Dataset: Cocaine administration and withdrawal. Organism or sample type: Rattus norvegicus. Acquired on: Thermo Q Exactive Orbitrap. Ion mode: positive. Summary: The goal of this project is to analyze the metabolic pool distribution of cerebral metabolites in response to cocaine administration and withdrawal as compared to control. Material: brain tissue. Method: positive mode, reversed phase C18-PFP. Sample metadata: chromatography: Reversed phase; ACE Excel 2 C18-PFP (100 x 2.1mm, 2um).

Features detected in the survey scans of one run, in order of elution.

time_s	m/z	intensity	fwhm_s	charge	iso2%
243	405.7	5.4e4	3	-	-
243	997.1	5.0e4	3	1	-
243	949.7	4.1e4	4	-	-
243	818.3	3.1e4	4	-	-
244	129.2	7.4e4	3	-	-
244	95.1	4.6e4	3	-	-
244	993.1	3.1e4	4	-	-
245	300.2	4.4e4	4	-	-
245	254.1	3.4e4	3	-	-
245	920.7	2.8e4	3	-	-
245	420.4	1.1e5	2	1	-
245	211.2	8.3e4	3	-	-
245	849.0	6.2e4	4	-	-
245	326.1	4.1e4	4	-	-
245	403.4	4.0e4	2	-	-
245	422.1	3.8e4	2	-	-
245	614.5	3.6e4	3	1	-
245	612.9	3.6e4	3	-	-
245	613.6	3.1e4	2	-	-
245	302.2	3.0e4	4	-	-
245	978.6	2.8e4	5	-	-
245	493.2	2.7e4	2	-	-
246	331.3	4.2e4	7	-	-
246	862.3	4.0e4	3	1	-
246	859.2	3.8e4	3	1	-
246	360.3	3.5e4	3	-	-
246	869.7	3.1e4	3	-	-
246	866.6	3.1e4	2	-	-
246	930.7	3.1e4	3	-	-
246	623.8	2.8e4	2	-	-
246	817.7	2.7e4	7	-	-
246	913.9	5.1e4	3	-	-
246	858.1	3.7e4	3	-	-
246	926.2	3.6e4	4	-	-
246	955.8	2.9e4	3	-	-
246	278.0	2.7e4	2	-	-
246	828.1	2.7e4	3	1	-
247	812.8	7.6e4	5	-	-
247	981.1	7.2e4	3	-	-
247	745.3	6.5e4	3	-	-
247	913.4	6.1e4	4	1	-
247	975.0	5.0e4	3	-	-
247	751.0	4.9e4	3	-	-
247	915.6	4.6e4	2	1	-
247	927.3	4.4e4	3	-	-
247	994.6	4.2e4	6	-	-
247	888.5	3.3e4	4	1	-
247	417.8	3.1e4	3	-	-
247	861.3	2.9e4	5	-	-
247	763.3	2.7e4	3	-	-
247	821.4	2.7e4	3	-	-
247	981.7	1.0e5	3	1	-
247	813.1	9.6e4	3	-	-
247	435.1	9.4e4	2	-	-
247	994.0	4.2e4	3	-	-
247	634.8	4.1e4	2	-	-
247	929.1	4.0e4	6	1	-
247	818.3	3.9e4	2	-	-
247	894.2	3.4e4	3	-	-
247	895.2	3.3e4	9	-	-
247	932.2	3.2e4	1	-	-
247	904.4	3.0e4	3	-	-
247	921.9	2.9e4	3	-	-
247	874.3	2.7e4	4	-	-
247	646.0	2.7e4	2	-	-
247	643.6	1.1e5	2	1	-
247	975.5	7.7e4	3	1	-
247	873.7	4.1e4	4	-	-
247	943.4	3.6e4	2	-	-
247	832.3	3.4e4	3	-	-
247	793.2	3.3e4	3	-	-
247	840.1	3.3e4	6	-	-
247	977.8	2.9e4	3	-	-
247	905.2	2.8e4	6	-	-
248	905.5	4.3e4	3	1	-
248	897.0	3.6e4	6	-	-
248	989.4	3.4e4	5	-	-
248	941.5	3.0e4	4	-	-
248	880.9	2.9e4	4	-	-
248	729.9	4.3e4	3	-	-
248	426.3	4.0e4	3	1	-
248	848.7	3.5e4	3	-	-
248	896.1	2.7e4	7	-	-
249	665.4	6.8e4	2	-	-
249	346.2	5.8e4	3	-	-
249	666.1	5.5e4	3	-	-
249	451.3	4.8e4	2	-	-
249	942.6	4.3e4	6	-	-
249	667.9	3.8e4	2	-	-
249	316.1	3.2e4	3	-	-
249	656.9	3.0e4	2	-	-
249	445.1	3.0e4	3	-	-
249	996.2	5.4e4	4	-	-
249	298.3	4.5e4	3	-	-
249	315.1	4.0e4	3	-	-
249	438.4	3.7e4	2	-	-
249	432.6	3.1e4	2	-	-
249	997.7	3.3e4	5	-	-
249	347.2	2.9e4	3	-	-
249	362.1	2.7e4	3	1	-
